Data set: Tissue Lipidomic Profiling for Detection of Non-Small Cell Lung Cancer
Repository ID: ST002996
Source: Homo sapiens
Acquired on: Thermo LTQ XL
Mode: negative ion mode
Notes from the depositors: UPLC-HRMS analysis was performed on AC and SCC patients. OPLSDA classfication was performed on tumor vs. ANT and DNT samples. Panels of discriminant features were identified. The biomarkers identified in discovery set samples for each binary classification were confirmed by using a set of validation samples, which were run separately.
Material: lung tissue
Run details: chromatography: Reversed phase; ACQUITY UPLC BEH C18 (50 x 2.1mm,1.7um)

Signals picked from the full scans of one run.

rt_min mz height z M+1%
1.45 931.5192 1.3e5 - -
1.45 746.4622 1.2e5 - -
1.45 479.3384 1.2e5 - -
1.45 412.2870 1.2e5 - -
1.45 480.1142 1.2e5 - -
1.45 311.2596 1.2e5 - -
1.45 251.0231 1.2e5 - -
1.45 310.0897 1.1e5 - -
1.45 690.4001 1.0e5 - -
1.45 118.9913 9.8e4 - -
1.47 463.3434 1.1e6 1 30
1.47 283.2641 9.0e5 1 18
1.47 465.2990 8.0e5 1 28
1.47 844.4993 6.9e5 1 39
1.47 1003.6753 5.8e5 1 62
1.47 818.4833 5.6e5 - -
1.47 231.9315 4.1e5 - -
1.47 630.3785 3.0e5 1 35
1.47 491.3744 2.9e5 1 41
1.47 337.2058 2.9e5 - -
1.47 187.0969 2.6e5 - -
1.47 666.4007 2.4e5 - -
1.47 221.1544 2.1e5 - -
1.47 602.3836 2.0e5 - -
1.47 590.3473 2.0e5 - -
1.47 158.0350 1.6e5 - -
1.47 868.4994 1.5e5 - -
1.47 670.3746 1.5e5 - -
1.47 658.3730 1.4e5 - -
1.47 814.4518 1.4e5 - -
1.47 585.3658 1.4e5 - -
1.47 418.2796 1.4e5 - -
1.47 870.5143 1.3e5 - -
1.47 145.0500 1.3e5 - -
1.47 173.0812 1.3e5 - -
1.47 523.3093 1.2e5 - -
1.47 493.3909 1.2e5 - -
1.47 700.4212 1.2e5 - -
1.47 141.0197 1.1e5 - -
1.47 477.3593 9.6e4 - -
